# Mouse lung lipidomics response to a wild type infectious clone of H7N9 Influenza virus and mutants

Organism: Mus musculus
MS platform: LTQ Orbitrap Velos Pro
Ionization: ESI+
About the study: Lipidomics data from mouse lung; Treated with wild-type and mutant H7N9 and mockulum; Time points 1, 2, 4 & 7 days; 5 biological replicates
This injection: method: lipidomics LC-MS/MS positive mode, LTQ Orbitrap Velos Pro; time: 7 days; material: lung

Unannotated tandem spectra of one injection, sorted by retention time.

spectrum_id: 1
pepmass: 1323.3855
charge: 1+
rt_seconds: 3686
peak_list:
  281.109: 22
  324.996: 8
  326.880: 8
  341.124: 20
  342.071: 15
  355.106: 64
  356.124: 35
  357.100: 11
  371.108: 8
  429.150: 34
  431.139: 82
  445.139: 9
  503.149: 46
  505.176: 9
  1120.013: 17
  1261.416: 100
  1264.414: 7
  1306.135: 10

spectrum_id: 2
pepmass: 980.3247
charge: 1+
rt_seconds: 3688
peak_list:
  237.146: 13
  281.103: 7
  311.123: 13
  341.204: 9
  355.015: 5
  371.356: 7
  545.527: 9
  560.234: 6
  600.598: 14
  628.726: 6
  724.664: 8
  839.630: 6
  903.255: 100
  921.974: 6
  943.883: 8
  948.106: 7
  962.082: 13
  963.049: 5

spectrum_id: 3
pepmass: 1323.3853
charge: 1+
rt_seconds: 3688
peak_list:
  281.050: 41
  340.837: 27
  355.111: 92
  356.147: 48
  371.287: 27
  429.197: 100
  430.192: 39
  445.187: 9
  503.123: 18
  504.142: 17
  578.275: 18
  651.348: 9
  799.102: 10
  819.963: 11
  957.704: 20
  981.297: 15
  1121.158: 11
  1260.320: 57

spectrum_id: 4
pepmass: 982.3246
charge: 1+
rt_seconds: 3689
peak_list:
  238.136: 8
  355.016: 11
  371.107: 9
  431.214: 18
  489.148: 9
  503.123: 6
  504.075: 6
  700.801: 10
  781.307: 6
  787.248: 6
  836.210: 34
  867.749: 12
  883.500: 6
  903.827: 14
  905.250: 100
  939.744: 11
  963.836: 16
  964.842: 31

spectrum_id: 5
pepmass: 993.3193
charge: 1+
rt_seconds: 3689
peak_list:
  333.247: 28
  491.707: 27
  493.445: 100
  603.629: 28
  615.484: 40
  628.675: 31
  711.670: 26
  729.593: 25
  775.788: 31
  799.361: 48
  825.945: 46
  829.833: 26
  845.827: 31
  879.660: 27
  933.807: 39
  948.896: 29
  975.984: 68
  976.818: 30

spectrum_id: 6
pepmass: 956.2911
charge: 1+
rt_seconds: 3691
peak_list:
  237.092: 8
  238.017: 4
  239.054: 5
  311.118: 1
  611.365: 1
  682.400: 1
  683.311: 2
  684.299: 2
  685.282: 3
  899.569: 8
  900.558: 8
  905.252: 2
  906.576: 15
  907.263: 100
  908.078: 2

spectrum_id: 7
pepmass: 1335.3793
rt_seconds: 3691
peak_list:
  523.841: 43
  725.863: 16
  733.621: 71
  969.724: 34
  1147.233: 93
  1194.113: 81
  1230.397: 72
  1298.752: 100

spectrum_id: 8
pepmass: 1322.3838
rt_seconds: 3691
peak_list:
  281.068: 14
  341.073: 40
  355.121: 41
  371.064: 9
  415.252: 13
  429.117: 73
  445.252: 14
  503.167: 62
  577.238: 18
  615.933: 7
  631.827: 8
  1037.377: 12
  1150.206: 13
  1160.140: 9
  1240.940: 5
  1258.613: 29
  1259.441: 100
  1303.911: 15

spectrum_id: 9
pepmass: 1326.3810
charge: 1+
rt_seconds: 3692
peak_list:
  281.104: 15
  295.103: 10
  328.023: 23
  341.151: 25
  355.100: 45
  356.046: 17
  357.032: 25
  358.035: 15
  371.210: 20
  372.157: 13
  429.090: 81
  431.238: 30
  432.239: 15
  506.154: 16
  754.603: 13
  1261.734: 21
  1263.411: 100
  1308.159: 17

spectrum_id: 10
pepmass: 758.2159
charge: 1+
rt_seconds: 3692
peak_list:
  147.065: 5
  149.044: 71
  167.054: 16
  184.072: 37
  221.083: 43
  225.042: 32
  239.093: 23
  281.050: 75
  285.008: 15
  299.060: 100
  326.964: 5
  341.016: 48
  344.974: 22
  355.068: 44
  359.027: 72
  415.034: 54
  429.086: 16
  475.001: 6

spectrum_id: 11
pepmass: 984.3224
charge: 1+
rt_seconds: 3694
peak_list:
  238.991: 10
  314.031: 11
  433.418: 27
  537.772: 8
  608.437: 12
  669.725: 14
  701.773: 8
  714.787: 19
  747.835: 8
  868.065: 9
  902.648: 14
  907.148: 100
  917.922: 16
  940.918: 10
  948.217: 10
  949.081: 10
  966.084: 25
  966.944: 45

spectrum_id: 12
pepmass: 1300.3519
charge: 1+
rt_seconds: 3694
peak_list:
  1265.027: 100

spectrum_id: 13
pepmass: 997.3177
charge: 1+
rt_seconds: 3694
peak_list:
  447.484: 7
  605.677: 6
  611.374: 8
  652.672: 9
  663.511: 8
  756.304: 13
  776.747: 12
  811.752: 26
  813.846: 22
  815.205: 17
  825.707: 9
  835.797: 100
  874.289: 7
  890.243: 11
  934.053: 16
  936.725: 11
  951.767: 15
  978.965: 9

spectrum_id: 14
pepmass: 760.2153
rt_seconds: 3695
peak_list:
  149.044: 41
  184.072: 100
  221.083: 25
  225.041: 17
  281.049: 47
  283.047: 22
  299.060: 55
  300.060: 22
  301.057: 30
  341.016: 17
  355.067: 24
  357.065: 22
  359.026: 28
  361.024: 24
  415.033: 21
  416.034: 15
  417.032: 28
  431.084: 18

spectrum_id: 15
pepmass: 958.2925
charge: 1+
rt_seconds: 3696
peak_list:
  96.087: 12
  116.962: 13
  176.808: 17
  210.974: 14
  237.077: 100
  238.077: 72
  239.074: 66
  240.077: 25
  254.958: 14
  320.330: 19
  345.164: 13
  348.847: 13
  543.471: 19
  666.729: 14
  773.415: 12
  783.439: 15
  901.454: 17
  943.180: 14

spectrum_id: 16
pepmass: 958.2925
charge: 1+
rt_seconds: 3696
peak_list:
  237.121: 5
  238.069: 3
  239.124: 3
  240.107: 2
  241.060: 1
  611.138: 2
  685.285: 3
  686.341: 1
  687.314: 2
  901.566: 3
  907.277: 3
  908.361: 12
  909.301: 100
  910.366: 1
  958.299: 82

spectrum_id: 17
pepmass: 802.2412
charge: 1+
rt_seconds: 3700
peak_list:
  183.993: 100
  184.984: 8
  442.310: 2
  617.579: 1
  639.762: 6
  659.701: 7
  660.634: 63
  661.749: 23
  677.645: 2
  678.754: 6
  679.828: 3
  742.040: 2
  742.778: 7
  743.612: 3
  758.528: 4
  759.680: 34
  783.903: 11
  784.785: 5

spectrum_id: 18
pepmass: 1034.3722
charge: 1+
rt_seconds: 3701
peak_list:
  433.252: 70
  433.965: 8
  436.223: 8
  457.267: 15
  459.328: 64
  461.241: 100
  597.575: 8
  697.635: 17
  743.702: 9
  805.996: 9
  810.637: 8
  837.925: 9
  901.065: 13
  912.046: 10
  921.867: 8
  977.879: 13
  1017.197: 47
  1017.916: 45

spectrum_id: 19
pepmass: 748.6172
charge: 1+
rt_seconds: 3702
peak_list:
  184.018: 100
  184.855: 6
  185.979: 1
  364.277: 12
  385.297: 5
  510.439: 1
  605.683: 1
  606.671: 1
  607.638: 10
  624.618: 1
  730.569: 3

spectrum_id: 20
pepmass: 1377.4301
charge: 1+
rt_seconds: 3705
peak_list:
  729.379: 55
  812.001: 15
  827.641: 17
  996.794: 16
  1012.802: 100
  1171.163: 26
  1287.995: 18
  1321.920: 36
  1360.472: 27

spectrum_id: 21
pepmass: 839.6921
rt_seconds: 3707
peak_list:
  184.054: 54
  653.692: 2
  654.658: 24
  655.699: 4
  656.676: 2
  698.678: 3
  754.748: 1
  757.811: 1
  762.669: 2
  778.792: 14
  779.726: 100
  780.704: 37
  781.750: 2
  792.678: 4
  821.762: 19

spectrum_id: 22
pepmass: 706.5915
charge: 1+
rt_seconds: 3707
peak_list:
  95.085: 4
  97.101: 1
  109.101: 3
  121.100: 2
  123.116: 2
  124.999: 2
  135.116: 2
  149.132: 1
  184.072: 100
  263.235: 2
  265.251: 3
  407.313: 16
  409.329: 14
  454.219: 1
  580.358: 2
  601.515: 8

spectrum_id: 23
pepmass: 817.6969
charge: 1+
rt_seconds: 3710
peak_list:
  98.984: 2
  104.106: 1
  124.999: 8
  184.072: 100
  185.076: 23
  186.076: 11

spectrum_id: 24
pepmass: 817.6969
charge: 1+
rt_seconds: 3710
peak_list:
  184.035: 100
  184.998: 22
  186.004: 12
  675.606: 2
  676.691: 3
  757.655: 3
  758.743: 6
  773.781: 4
  774.678: 4
  798.730: 13
  799.864: 16

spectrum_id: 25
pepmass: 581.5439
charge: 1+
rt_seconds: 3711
peak_list:
  137.131: 2
  239.248: 6
  240.222: 6
  241.288: 2
  257.297: 2
  267.314: 7
  268.283: 5
  269.265: 3
  283.308: 3
  299.297: 5
  313.246: 38
  314.145: 2
  339.350: 14
  518.355: 2
  521.499: 3
  536.600: 4
  563.586: 100
  564.595: 3

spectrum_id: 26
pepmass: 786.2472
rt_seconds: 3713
peak_list:
  184.005: 100
  184.895: 4
  390.261: 9
  391.313: 8
  395.380: 3
  396.374: 3
  446.395: 2
  503.290: 2
  601.619: 4
  602.609: 7
  603.658: 2
  644.659: 17
  645.803: 4
  725.673: 5
  726.554: 51
  727.627: 17
  767.686: 13
  768.752: 7

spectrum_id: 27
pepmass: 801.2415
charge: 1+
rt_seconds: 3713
peak_list:
  166.035: 2
  184.020: 88
  185.064: 15
  185.996: 2
  503.385: 1
  617.721: 1
  659.638: 100
  660.648: 64
  661.567: 2
  672.733: 2
  677.661: 2
  741.613: 9
  757.676: 7
  758.650: 4
  766.513: 1
  771.307: 1
  782.828: 18
  783.774: 11

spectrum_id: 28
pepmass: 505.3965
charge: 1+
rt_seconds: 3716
peak_list:
  281.009: 13
  282.106: 11
  282.995: 33
  341.360: 18
  343.250: 7
  417.022: 26
  431.269: 8
  442.294: 7
  445.341: 8
  446.340: 7
  447.356: 19
  459.461: 16
  460.372: 27
  486.592: 6
  487.469: 100
  488.449: 11
  489.133: 6
  497.425: 10

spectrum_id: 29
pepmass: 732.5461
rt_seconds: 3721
peak_list:
  183.996: 100
  313.334: 3
  341.315: 2
  364.272: 24
  365.242: 3
  368.354: 1
  369.343: 8
  392.322: 9
  393.284: 4
  394.249: 3
  420.334: 15
  435.390: 4
  476.481: 1
  591.611: 18
  599.642: 4
  713.953: 2
  714.686: 11
  715.657: 7

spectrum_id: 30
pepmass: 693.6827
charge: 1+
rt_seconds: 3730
peak_list:
  183.993: 5
  339.262: 6
  393.336: 6
  394.433: 5
  436.477: 8
  437.381: 8
  454.492: 8
  552.603: 16
  581.537: 6
  594.589: 11
  631.739: 5
  647.623: 5
  648.678: 27
  649.735: 12
  657.693: 7
  658.649: 51
  675.665: 100
  676.683: 78

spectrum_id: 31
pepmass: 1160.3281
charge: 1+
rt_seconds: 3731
peak_list:
  266.945: 5
  280.970: 9
  340.997: 15
  342.143: 6
  355.038: 40
  356.023: 19
  370.947: 10
  429.090: 46
  430.058: 27
  445.141: 7
  503.110: 16
  504.122: 13
  1096.213: 5
  1110.827: 13
  1112.203: 100
  1125.197: 5
  1126.325: 35
  1143.057: 6

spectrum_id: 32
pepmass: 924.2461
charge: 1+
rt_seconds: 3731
peak_list:
  143.914: 3
  149.044: 2
  187.943: 3
  223.061: 10
  237.078: 100
  238.078: 23
  239.075: 24
  341.016: 3
  851.681: 2
  877.248: 3

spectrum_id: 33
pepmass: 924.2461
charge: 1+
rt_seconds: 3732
peak_list:
  207.043: 8
  237.036: 100
  238.058: 31
  239.074: 25
  281.189: 5
  311.146: 14
  312.123: 7
  313.122: 5
  341.118: 5
  355.033: 5
  371.108: 11
  385.109: 4
  429.114: 6
  431.102: 7
  445.121: 7
  447.235: 4
  461.226: 5
  609.222: 5

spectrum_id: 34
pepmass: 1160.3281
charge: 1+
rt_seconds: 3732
peak_list:
  267.018: 6
  280.993: 17
  324.961: 4
  341.070: 19
  355.056: 54
  371.069: 9
  429.079: 76
  445.210: 6
  503.146: 22
  519.117: 3
  577.152: 5
  651.247: 4
  873.231: 3
  1095.201: 5
  1109.668: 3
  1111.173: 100
  1111.915: 3
  1125.314: 36

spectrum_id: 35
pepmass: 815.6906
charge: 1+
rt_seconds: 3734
peak_list:
  184.034: 100
  184.958: 10
  185.966: 2
  796.749: 5
  797.753: 12

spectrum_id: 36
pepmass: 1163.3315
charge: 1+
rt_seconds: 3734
peak_list:
  281.045: 9
  341.059: 16
  355.151: 27
  356.201: 12
  357.128: 15
  429.253: 28
  430.106: 41
  431.158: 25
  432.277: 12
  503.135: 11
  504.234: 12
  505.133: 11
  506.245: 10
  876.089: 10
  1112.911: 10
  1113.701: 18
  1114.424: 100
  1128.356: 35

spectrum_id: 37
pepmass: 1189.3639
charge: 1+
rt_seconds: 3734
peak_list:
  266.894: 26
  324.997: 15
  341.055: 24
  342.093: 17
  343.102: 15
  355.156: 100
  356.154: 20
  357.198: 14
  371.187: 19
  429.087: 85
  430.149: 34
  431.132: 48
  445.102: 11
  503.140: 22
  504.204: 18
  505.229: 16
  1113.220: 57
  1127.210: 44

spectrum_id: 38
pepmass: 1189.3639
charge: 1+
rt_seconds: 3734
peak_list:
  267.023: 8
  281.091: 28
  282.073: 14
  325.096: 9
  326.009: 9
  340.929: 37
  341.952: 16
  355.078: 79
  356.159: 43
  429.119: 100
  430.055: 49
  445.162: 17
  503.130: 32
  504.297: 28
  1096.168: 14
  1111.386: 8
  1112.378: 41
  1126.445: 37

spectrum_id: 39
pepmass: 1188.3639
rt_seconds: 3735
peak_list:
  267.101: 13
  281.201: 27
  325.024: 4
  341.096: 35
  355.126: 99
  371.227: 14
  415.105: 7
  429.127: 100
  445.176: 13
  503.221: 47
  577.242: 13
  651.214: 8
  741.335: 4
  1110.210: 9
  1111.331: 43
  1125.405: 31
  1127.735: 6
  1170.354: 9

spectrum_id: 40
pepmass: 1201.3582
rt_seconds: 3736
peak_list:
  513.029: 39
  604.554: 44
  616.616: 67
  756.591: 100
  796.139: 39
  816.988: 61
  862.391: 43
  886.653: 78
  901.644: 41
  1007.116: 53
  1043.238: 39
  1071.124: 38
  1088.983: 51
  1120.109: 83
  1141.175: 79
  1143.238: 50
  1165.084: 45
  1166.203: 45

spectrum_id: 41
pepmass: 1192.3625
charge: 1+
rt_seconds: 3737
peak_list:
  281.124: 27
  281.941: 24
  326.093: 27
  341.003: 35
  355.078: 90
  356.114: 53
  357.043: 84
  429.162: 44
  430.133: 55
  431.020: 85
  432.044: 31
  433.148: 36
  505.184: 46
  506.155: 24
  1113.544: 35
  1114.765: 60
  1115.455: 100
  1129.473: 53

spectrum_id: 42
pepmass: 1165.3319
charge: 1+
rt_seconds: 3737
peak_list:
  282.967: 9
  343.025: 8
  355.111: 19
  356.103: 14
  357.047: 18
  358.058: 12
  359.050: 6
  429.096: 16
  430.171: 18
  431.157: 28
  432.121: 18
  433.087: 13
  447.194: 7
  505.118: 10
  506.136: 12
  1115.533: 28
  1116.322: 100
  1130.290: 50

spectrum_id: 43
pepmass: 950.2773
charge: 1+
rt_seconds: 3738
peak_list:
  491.664: 21
  517.343: 19
  589.429: 21
  683.733: 37
  693.670: 23
  740.981: 27
  799.387: 33
  810.816: 22
  850.856: 20
  853.126: 20
  869.440: 19
  873.448: 31
  886.910: 34
  889.761: 35
  890.735: 38
  918.540: 19
  931.911: 100
  932.743: 71

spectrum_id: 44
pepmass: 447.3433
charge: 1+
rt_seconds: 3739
peak_list:
  85.120: 15
  99.112: 14
  141.063: 60
  148.954: 7
  167.013: 1
  289.085: 100
  307.160: 29
  429.425: 2
  431.149: 12

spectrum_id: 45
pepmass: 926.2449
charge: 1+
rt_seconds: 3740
peak_list:
  237.119: 100
  238.138: 66
  239.036: 58
  240.108: 10
  282.987: 7
  311.247: 12
  312.112: 10
  313.112: 7
  356.052: 12
  431.215: 8
  433.260: 6
  446.233: 8
  461.288: 6
  521.287: 11
  535.171: 8
  866.721: 28
  907.965: 8
  908.909: 7

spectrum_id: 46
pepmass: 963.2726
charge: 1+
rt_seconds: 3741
peak_list:
  575.598: 14
  580.594: 13
  602.676: 12
  603.604: 12
  617.783: 13
  631.821: 11
  681.639: 25
  875.856: 15
  881.956: 30
  899.903: 25
  902.714: 15
  903.871: 14
  918.711: 15
  926.984: 14
  927.822: 42
  944.962: 83
  945.811: 100
  954.105: 17

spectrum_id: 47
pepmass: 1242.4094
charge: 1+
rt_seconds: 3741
peak_list:
  562.404: 19
  603.406: 14
  713.423: 22
  796.632: 16
  817.888: 15
  835.695: 21
  836.677: 23
  945.935: 33
  985.120: 19
  1054.906: 16
  1082.008: 16
  1116.938: 14
  1170.855: 22
  1183.898: 23
  1200.032: 57
  1211.927: 31
  1225.242: 100
  1226.547: 15

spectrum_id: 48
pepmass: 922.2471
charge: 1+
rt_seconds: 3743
peak_list:
  207.059: 8
  237.048: 100
  237.979: 2
  251.044: 2
  267.053: 2
  281.105: 6
  311.113: 16
  341.134: 7
  355.167: 7
  371.098: 15
  385.270: 6
  429.106: 14
  445.260: 7
  459.261: 8
  503.162: 5
  519.279: 4
  533.227: 4
  607.342: 6

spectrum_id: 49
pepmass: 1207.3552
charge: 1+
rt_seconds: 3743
peak_list:
  603.338: 99
  604.387: 43
  698.068: 100
  709.931: 23
  787.512: 54
  828.851: 41
  832.842: 63
  851.865: 31
  869.945: 18
  940.034: 21
  991.786: 51
  1133.996: 59
  1144.983: 13
  1148.041: 35
  1165.155: 98
  1177.463: 51
  1188.212: 85

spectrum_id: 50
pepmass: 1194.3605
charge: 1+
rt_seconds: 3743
peak_list:
  269.119: 14
  281.041: 37
  282.132: 26
  283.075: 33
  355.038: 26
  356.253: 17
  357.139: 43
  358.106: 37
  359.114: 14
  429.136: 16
  430.135: 27
  431.177: 100
  432.248: 21
  433.023: 19
  448.311: 15
  505.161: 44
  1117.467: 57
  1131.218: 63

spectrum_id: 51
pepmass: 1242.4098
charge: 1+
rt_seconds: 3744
peak_list:
  556.479: 38
  595.523: 29
  632.820: 75
  788.939: 41
  810.198: 78
  815.809: 26
  834.629: 100
  835.443: 71
  926.220: 50
  977.889: 27
  987.584: 28
  1060.167: 39
  1168.180: 30
  1182.539: 60
  1198.302: 30
  1214.248: 26
  1225.081: 26
  1225.935: 39

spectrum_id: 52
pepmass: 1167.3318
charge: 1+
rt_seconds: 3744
peak_list:
  356.124: 15
  357.089: 25
  358.113: 16
  359.087: 13
  431.142: 16
  433.210: 14
  1116.831: 15
  1118.193: 100
  1132.391: 35

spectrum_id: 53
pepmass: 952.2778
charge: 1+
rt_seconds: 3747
peak_list:
  237.070: 11
  311.206: 5
  371.184: 2
  578.753: 2
  681.292: 5
  695.664: 2
  696.586: 3
  823.914: 5
  833.669: 2
  854.768: 3
  863.965: 4
  888.877: 3
  891.753: 6
  892.729: 6
  893.759: 3
  903.275: 100
  934.054: 11
  934.996: 7

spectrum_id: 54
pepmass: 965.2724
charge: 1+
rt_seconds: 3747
peak_list:
  389.315: 16
  550.763: 13
  551.634: 52
  605.662: 22
  613.495: 22
  802.140: 17
  869.697: 14
  878.054: 15
  903.980: 13
  905.678: 35
  906.760: 30
  923.285: 15
  929.956: 23
  933.632: 13
  935.536: 17
  946.964: 82
  947.891: 100
  948.693: 16

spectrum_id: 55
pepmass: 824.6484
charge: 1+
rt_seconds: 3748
peak_list:
  183.987: 88
  538.458: 2
  639.709: 1
  641.700: 3
  644.719: 9
  662.782: 4
  682.821: 3
  683.660: 100
  684.579: 1
  764.716: 19
  765.649: 22
  780.725: 1
  781.727: 1
  805.740: 2
  806.710: 4

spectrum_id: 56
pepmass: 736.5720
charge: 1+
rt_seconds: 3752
peak_list:
  124.999: 3
  184.072: 100
  185.076: 25
  186.076: 11

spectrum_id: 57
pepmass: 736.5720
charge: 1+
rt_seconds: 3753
peak_list:
  183.984: 100
  185.013: 26
  186.019: 11
  479.494: 1
  497.422: 1
  498.395: 2
  612.650: 5
  673.709: 1
  691.531: 7
  718.697: 2

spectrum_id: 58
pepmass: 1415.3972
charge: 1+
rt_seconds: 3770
peak_list:
  454.373: 25
  1015.946: 33
  1267.487: 61
  1290.983: 20
  1355.376: 100
  1357.145: 33
  1371.834: 7
  1399.330: 6

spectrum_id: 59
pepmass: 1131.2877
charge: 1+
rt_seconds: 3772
peak_list:
  267.011: 33
  281.118: 22
  341.095: 55
  342.009: 14
  343.106: 18
  355.112: 93
  356.070: 34
  357.138: 36
  371.083: 100
  372.121: 37
  373.164: 25
  429.270: 45
  430.158: 29
  431.120: 33
  445.159: 69
  446.209: 33
  447.195: 41
  1115.141: 13

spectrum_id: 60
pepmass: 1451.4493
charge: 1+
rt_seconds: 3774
peak_list:
  764.733: 39
  800.945: 16
  876.458: 52
  1027.127: 78
  1172.143: 14
  1251.982: 55
  1377.653: 100
  1393.444: 46
  1435.590: 38
